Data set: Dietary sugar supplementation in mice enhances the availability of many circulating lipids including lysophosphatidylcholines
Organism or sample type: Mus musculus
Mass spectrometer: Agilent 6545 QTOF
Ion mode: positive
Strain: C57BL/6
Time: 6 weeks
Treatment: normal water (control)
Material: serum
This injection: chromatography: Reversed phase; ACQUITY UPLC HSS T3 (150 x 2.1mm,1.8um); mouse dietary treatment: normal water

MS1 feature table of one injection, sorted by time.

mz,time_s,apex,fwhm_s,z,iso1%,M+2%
792.8,688,6.5e2,30,-,-,-
483.9,688,5.5e2,8,-,-,-
434.8,688,4.2e2,10,-,-,-
484.4,689,3.6e2,20,-,-,-
236.9,689,3.2e2,13,-,-,-
760.5,690,4.4e2,13,-,-,-
968.8,690,3.4e2,20,-,-,-
571.9,691,4.0e2,11,-,-,-
461.4,691,3.8e2,2,-,-,-
848.5,691,3.8e2,41,-,-,-
304.3,691,3.1e2,3,-,-,-
526.4,692,1.1e3,6,-,-,-
540.5,693,5.0e2,4,-,-,-
748.8,693,4.5e2,14,-,-,-
904.7,694,1.1e3,7,1,62,-
276.3,694,5.9e2,7,-,-,-
459.4,694,5.0e2,6,-,-,-
527.4,694,3.0e2,3,-,-,-
456.4,694,2.9e2,4,-,-,-
479.4,695,6.0e2,7,-,-,-
391.3,695,1.1e3,7,-,-,-
461.4,695,6.2e2,4,-,-,-
637.5,695,4.5e2,19,-,-,-
413.3,696,1.7e3,6,-,-,-
492.4,696,5.8e2,7,-,-,-
716.4,696,3.3e2,4,-,-,-
412.9,696,3.2e2,21,-,-,-
478.4,696,1.6e3,7,-,-,-
946.8,696,2.9e2,8,-,-,-
224.9,697,3.0e2,6,-,-,-
414.3,697,5.6e2,5,-,-,-
392.3,697,3.3e2,3,-,-,-
704.5,700,3.3e2,2,-,-,-
528.4,700,5.2e2,13,-,-,-
860.7,701,1.2e3,6,1,51,-
527.9,702,3.3e2,3,-,-,-
659.5,702,3.1e2,14,-,-,-
324.3,703,6.0e2,8,-,-,-
214.9,705,3.5e2,9,-,-,-
990.7,706,3.6e2,10,-,-,-
892.5,707,3.4e2,6,-,-,-
236.9,707,3.1e2,4,-,-,-
286.9,707,3.1e2,4,-,-,-
904.7,707,3.2e2,10,-,-,-
259.2,709,5.0e2,4,-,-,-
434.8,709,3.5e2,20,-,-,-
816.6,710,1.2e3,7,1,52,-
388.3,710,4.9e2,3,-,-,-
836.8,710,4.5e2,96,-,-,-
472.4,710,6.9e2,6,-,-,-
315.2,710,4.9e2,6,-,-,-
637.5,710,3.5e2,3,-,-,-
536.4,711,1.6e3,6,1,38,-
409.3,711,5.8e2,6,-,-,-
473.4,711,3.8e2,7,-,-,-
716.4,711,3.3e2,13,-,-,-
632.8,711,3.3e2,19,-,-,-
593.4,712,4.1e2,16,-,-,-
659.5,712,3.3e2,3,-,-,-
336.3,713,1.0e3,12,-,-,-
456.8,714,4.1e2,26,-,-,-
704.5,716,2.8e2,4,-,-,-
748.8,717,4.1e2,4,-,-,-
968.8,717,4.1e2,11,-,-,-
892.5,717,2.9e2,4,-,-,-
772.6,718,1.3e3,6,1,54,-
528.4,718,4.1e2,78,-,-,-
549.4,719,5.4e2,5,-,-,-
804.5,719,4.5e2,9,-,-,-
904.7,719,4.2e2,6,-,-,-
478.4,719,3.1e2,4,-,-,-
362.3,720,4.4e2,5,-,-,-
615.5,721,4.0e2,3,-,-,-
723.6,721,9.4e2,7,1,58,-
484.4,721,4.2e2,23,-,-,-
571.4,721,3.6e2,3,-,-,-
434.8,724,3.1e2,6,-,-,-
582.4,725,4.6e2,4,-,-,-
593.4,726,3.1e2,3,-,-,-
729.6,726,5.5e2,7,-,-,-
892.5,727,3.5e2,7,-,-,-
474.4,727,3.2e2,6,-,-,-
968.8,727,2.7e2,5,-,-,-
728.6,728,1.2e3,7,-,-,-
704.5,728,2.9e2,4,-,-,-
412.9,729,3.8e2,7,-,-,-
571.4,730,3.2e2,5,-,-,-
1094.5,730,5.8e2,12,-,-,-
325.3,730,3.9e2,5,-,-,-
236.9,731,3.2e2,6,-,-,-
459.4,731,2.7e2,3,-,-,-
458.4,732,9.7e2,6,-,-,-
804.5,733,3.8e2,18,-,-,-
1094.9,733,8.2e2,12,-,-,-
792.8,733,4.8e2,6,-,-,-
716.4,734,3.4e2,12,-,-,-
456.8,734,3.2e2,8,-,-,-
1094.7,735,8.0e2,15,-,-,-
660.8,735,5.4e2,17,-,-,-
1095.2,735,9.2e2,10,-,-,-
760.5,736,4.0e2,95,-,-,-
615.5,736,3.4e2,4,-,-,-
880.7,736,3.1e2,5,-,-,-
434.8,737,3.7e2,9,-,-,-
684.6,737,1.1e3,7,1,42,-
576.2,737,4.6e2,4,-,-,-
748.7,737,3.0e2,6,-,-,-
1095.4,738,5.0e2,16,-,-,-
473.2,739,9.7e2,6,-,-,-
660.8,739,7.0e2,54,-,-,-
858.7,739,2.9e2,7,-,-,-
711.4,740,1.8e3,2,-,-,-
892.5,740,2.7e2,7,-,-,-
750.5,741,6.8e2,6,1,47,-
902.6,741,5.9e2,7,-,-,-
1279.6,741,5.1e2,4,1,63,-
680.4,742,6.6e2,8,-,-,-
667.4,742,5.3e2,7,-,-,-
819.3,742,4.5e2,3,-,-,-
1258.6,742,8.6e2,5,1,63,-
661.3,742,8.0e2,8,-,-,-
1241.6,742,6.0e2,3,1,64,-
641.3,743,7.1e2,5,-,-,-
565.2,743,6.4e2,5,-,-,-
903.6,743,4.3e2,5,-,-,-
712.4,743,4.2e2,4,-,-,-
679.4,744,8.6e2,9,-,-,-
662.3,744,3.8e2,3,-,-,-
726.4,745,3.6e2,4,-,-,-
456.8,745,3.2e2,4,-,-,-
434.8,745,3.4e2,11,-,-,-
716.4,745,3.0e2,7,-,-,-
640.5,746,8.4e2,7,1,40,-
236.9,747,3.8e2,7,-,-,-
792.8,747,3.6e2,6,-,-,-
848.5,749,3.3e2,2,-,-,-
733.6,750,5.5e2,7,-,-,-
701.5,750,3.2e2,4,-,-,-
660.5,750,3.7e2,14,-,-,-
792.8,752,3.8e2,3,-,-,-
632.8,752,2.7e2,6,-,-,-
682.8,754,5.7e2,153,-,-,-
286.9,755,3.4e2,8,-,-,-
616.5,756,4.7e2,47,-,-,-
596.5,758,7.5e2,7,1,51,-
430.4,758,4.1e2,5,-,-,-
385.2,758,4.8e2,6,-,-,-
484.4,758,3.8e2,23,-,-,-
880.7,758,3.6e2,4,-,-,-
712.5,759,7.5e2,3,-,-,-
654.8,759,3.4e2,10,-,-,-
669.4,760,4.5e2,4,-,-,-
457.3,760,3.6e2,3,-,-,-
876.3,760,3.1e2,5,-,-,-
645.6,761,1.1e3,4,1,55,-
642.4,761,7.6e2,5,1,41,-
836.8,761,5.0e2,32,-,-,-
421.3,761,4.6e2,6,-,-,-
285.3,761,3.5e2,5,-,-,-
329.2,761,1.0e3,5,-,-,-
638.8,761,8.9e2,26,-,-,-
408.3,761,7.8e2,8,1,43,-
214.9,761,7.2e2,8,-,-,-
412.9,761,5.4e2,6,-,-,-
323.3,761,5.4e2,14,-,-,-
350.3,761,5.3e2,4,-,-,-
356.4,761,4.0e2,4,-,-,-
946.8,761,3.3e2,5,-,-,-
307.3,762,8.5e2,5,-,-,-
236.9,762,7.2e2,8,-,-,-
435.3,762,7.1e2,5,-,-,-
434.8,762,6.6e2,8,-,-,-
748.8,762,5.7e2,4,-,-,-
276.3,762,5.3e2,4,-,-,-
281.3,762,4.8e2,5,-,-,-
588.8,762,3.1e2,2,-,-,-
440.9,762,1.6e3,293,-,-,-
616.8,762,1.1e3,14,-,-,-
302.2,762,8.1e2,6,-,-,-
792.8,762,7.1e2,9,-,-,-
1095.1,762,6.8e2,8,-,-,-
456.8,762,6.5e2,6,-,-,-
623.6,762,5.5e2,4,-,-,-
550.9,762,5.4e2,10,-,-,-
643.3,762,4.9e2,7,-,-,-
632.8,762,4.6e2,7,-,-,-
990.7,762,4.0e2,8,-,-,-
610.8,762,3.9e2,6,-,-,-
390.9,762,3.1e2,3,-,-,-
594.8,763,1.5e3,4,-,-,-
284.3,763,1.4e3,8,-,-,-
280.3,763,1.3e3,9,-,-,-
202.9,763,1.2e3,31,-,-,-
266.2,763,4.0e2,7,-,-,-
968.8,763,4.0e2,9,-,-,-
572.4,763,3.9e2,39,-,-,-
1012.7,763,3.2e2,4,-,-,-
671.6,764,7.4e2,3,1,62,-
1094.9,764,6.8e2,8,-,-,-
858.7,764,4.5e2,18,-,-,-
383.3,764,4.3e2,7,-,-,-
641.6,764,5.8e2,2,-,-,-
419.3,764,4.2e2,6,-,-,-
649.7,765,1.3e3,4,1,55,-
440.4,765,3.3e2,6,-,-,-
283.3,765,1.8e3,7,-,-,-
376.3,765,1.8e3,11,1,26,-
322.3,765,8.6e2,2,-,-,-
704.5,765,3.1e2,11,-,-,-
593.6,766,6.1e2,14,-,-,-
552.5,767,4.2e2,3,-,-,-
153.1,768,7.4e2,7,-,-,-
617.6,768,4.1e2,10,-,-,-
237.2,768,3.2e2,5,-,-,-
536.4,768,1.3e3,7,1,46,-
167.1,768,5.8e2,8,-,-,-
514.3,768,5.4e2,7,-,-,-
224.9,768,4.2e2,22,-,-,-
315.2,768,4.0e2,4,-,-,-
209.2,768,3.2e2,5,-,-,-
181.2,769,5.7e2,7,-,-,-
223.2,769,4.1e2,6,-,-,-
163.1,769,8.6e2,4,-,-,-
552.5,769,6.6e2,5,-,-,-
422.3,769,3.9e2,7,-,-,-
205.2,769,3.2e2,4,-,-,-
296.3,770,1.7e3,7,1,27,-
247.2,770,3.6e2,4,-,-,-
265.3,770,5.1e2,9,-,-,-
251.2,770,4.7e2,5,-,-,-
286.9,770,4.1e2,29,-,-,-
177.2,771,4.8e2,7,-,-,-
610.8,771,3.0e2,5,-,-,-
199.2,772,5.1e2,7,-,-,-
660.5,772,3.9e2,34,-,-,-
484.4,772,3.7e2,20,-,-,-
594.8,772,8.2e2,4,-,-,-
848.5,772,3.8e2,53,-,-,-
892.5,775,3.4e2,27,-,-,-
594.8,775,7.7e2,67,-,-,-
451.4,776,5.3e2,3,-,-,-
434.8,776,3.1e2,7,-,-,-
290.3,777,6.4e2,8,-,-,-
411.4,777,4.3e2,6,-,-,-
672.4,778,2.9e2,10,-,-,-
214.9,780,3.0e2,5,-,-,-
508.5,782,3.6e2,5,-,-,-
236.9,782,3.1e2,11,-,-,-
704.5,782,2.8e2,7,-,-,-
731.2,783,4.5e2,4,-,-,-
730.2,784,5.9e2,5,-,-,-
224.9,784,5.0e2,17,-,-,-
723.1,784,3.6e2,4,-,-,-
702.2,784,1.9e3,6,-,-,-
729.2,784,7.1e2,5,-,-,-
434.8,784,3.4e2,15,-,-,-
704.2,785,1.0e3,5,1,47,-
703.2,785,1.4e3,5,-,-,-
371.1,785,4.7e2,4,-,-,-
456.8,786,4.0e2,15,-,-,-
462.8,786,1.0e3,144,-,-,-
770.8,787,3.8e2,3,-,-,-
796.6,788,3.9e2,10,-,-,-
792.8,789,4.1e2,32,-,-,-
593.6,789,3.0e2,4,-,-,-
814.8,791,3.6e2,13,-,-,-
212.2,791,7.8e2,7,-,-,-
156.1,791,6.6e2,8,-,-,-
184.2,792,7.4e2,6,-,-,-
620.6,792,6.8e2,9,1,38,-
254.2,792,6.5e2,7,-,-,-
376.3,792,9.8e2,8,-,-,-
283.3,792,9.1e2,21,-,-,-
226.2,792,8.7e2,6,-,-,-
170.2,792,6.5e2,8,-,-,-
303.3,792,6.0e2,7,-,-,-
296.3,792,4.5e2,6,-,-,-
240.2,793,6.6e2,8,-,-,-
456.5,793,2.8e2,3,-,-,-
619.6,793,1.5e3,9,-,-,-
382.4,793,5.4e2,7,-,-,-
198.2,794,7.3e2,7,-,-,-
268.3,794,6.5e2,7,-,-,-
704.5,794,3.5e2,4,-,-,-
503.9,795,4.4e2,4,-,-,-
647.4,796,3.3e2,4,-,-,-
892.5,797,3.3e2,12,-,-,-
726.5,797,7.1e2,6,-,-,-
669.4,797,6.7e2,7,1,39,-
442.3,797,5.7e2,25,-,-,-
727.5,797,5.6e2,6,-,-,-
625.4,798,9.8e2,6,1,50,-
484.4,798,4.2e2,17,-,-,-
683.5,799,3.9e2,4,-,-,-
836.8,800,3.1e2,9,-,-,-
660.5,800,3.0e2,3,-,-,-
224.9,802,3.5e2,3,-,-,-
456.8,804,4.4e2,6,-,-,-
792.8,804,2.9e2,6,-,-,-
507.4,806,7.5e2,14,-,-,-
520.4,806,5.2e2,24,-,-,-
733.6,806,3.9e2,3,-,-,-
704.5,806,3.2e2,2,-,-,-
521.4,806,3.0e2,2,-,-,-
441.3,807,1.6e3,27,-,-,-
752.6,807,4.9e2,29,-,-,-
572.4,807,4.0e2,62,-,-,-
760.5,809,4.3e2,90,-,-,-
660.7,809,5.1e2,37,-,-,-
660.5,809,4.0e2,13,-,-,-
716.4,809,3.6e2,4,-,-,-
814.8,811,3.8e2,17,-,-,-
848.5,811,3.5e2,5,-,-,-
528.4,813,4.3e2,23,-,-,-
420.3,813,4.0e2,29,-,-,-
792.8,813,2.8e2,5,-,-,-
419.3,814,1.6e3,16,-,-,-
704.5,814,2.9e2,5,-,-,-
506.4,815,1.6e3,23,-,-,-
283.3,815,8.7e2,46,-,-,-
547.5,817,3.5e2,4,-,-,-
836.8,817,3.1e2,3,-,-,-
936.6,819,2.8e2,5,-,-,-
376.3,820,4.6e2,7,-,-,-
751.6,821,7.4e2,6,1,57,-
374.9,822,4.3e2,22,-,-,-
1394.8,823,5.3e2,5,1,86,-
224.9,824,4.5e2,19,-,-,-
434.8,824,3.0e2,4,-,-,-
1372.8,824,4.7e2,7,-,-,-
528.4,824,3.6e2,7,-,-,-
507.4,824,3.4e2,4,-,-,-
704.5,824,2.7e2,6,-,-,-
579.5,825,1.3e3,6,-,-,-
716.4,825,3.2e2,13,-,-,-
792.8,825,2.8e2,7,-,-,-
423.3,826,3.5e2,3,-,-,-
580.5,826,5.7e2,6,-,-,-
326.3,827,3.4e2,5,-,-,-
708.6,828,3.6e2,13,-,-,-
482.5,831,4.8e2,26,-,-,-
445.4,831,4.6e2,2,-,-,-
848.5,831,4.0e2,15,-,-,-
236.9,831,2.9e2,5,-,-,-
517.4,832,3.1e2,13,-,-,-
352.4,832,7.4e2,5,-,-,-
374.9,833,3.4e2,5,-,-,-
528.4,834,3.5e2,7,-,-,-
352.9,836,3.0e2,5,-,-,-
434.8,837,2.9e2,6,-,-,-
224.9,838,4.4e2,22,-,-,-
892.5,838,3.0e2,7,-,-,-
339.3,841,3.9e2,10,-,-,-
352.9,841,3.0e2,4,-,-,-
484.4,842,3.5e2,8,-,-,-
528.4,844,3.1e2,4,-,-,-
366.4,846,5.1e2,4,-,-,-
704.5,847,3.1e2,9,-,-,-
892.5,848,3.8e2,9,-,-,-
456.8,848,3.2e2,4,-,-,-
344.3,850,4.5e2,4,-,-,-
284.3,850,3.8e2,27,-,-,-
842.6,850,5.8e2,5,-,-,-
528.4,850,3.7e2,15,-,-,-
214.9,850,2.9e2,8,-,-,-
412.9,851,2.9e2,5,-,-,-
806.5,851,1.7e3,6,1,52,-
219.2,852,1.5e3,6,-,-,-
843.6,852,4.7e2,4,-,-,-
804.6,852,5.0e2,15,-,-,-
515.4,853,4.3e2,7,-,-,-
572.9,853,3.5e2,2,-,-,-
660.5,854,3.2e2,6,-,-,-
332.9,855,2.7e2,5,-,-,-
682.8,855,3.7e2,13,-,-,-
339.3,856,3.2e2,4,-,-,-
456.8,859,3.8e2,9,-,-,-
484.4,860,4.0e2,17,-,-,-
224.9,860,3.7e2,16,-,-,-
892.5,861,2.8e2,6,-,-,-
264.9,861,1.3e3,148,-,-,-
936.6,864,2.9e2,6,-,-,-
740.5,864,3.2e2,5,-,-,-
702.6,865,5.1e2,6,-,-,-
892.5,866,3.7e2,9,-,-,-
283.3,866,9.7e2,51,-,-,-
701.6,867,8.7e2,8,-,-,-
704.5,868,4.0e2,21,-,-,-
780.6,869,1.0e3,8,1,43,-
286.9,869,5.1e2,82,-,-,-
848.5,869,4.2e2,37,-,-,-
682.8,871,3.5e2,14,-,-,-
434.8,871,3.1e2,6,-,-,-
824.6,872,3.7e2,16,-,-,-
660.5,872,3.1e2,13,-,-,-
376.3,872,2.7e2,4,-,-,-
751.6,872,1.1e3,7,1,46,-
616.5,874,4.8e2,101,-,-,-
804.6,875,1.4e3,5,1,47,-
716.4,875,3.4e2,19,-,-,-
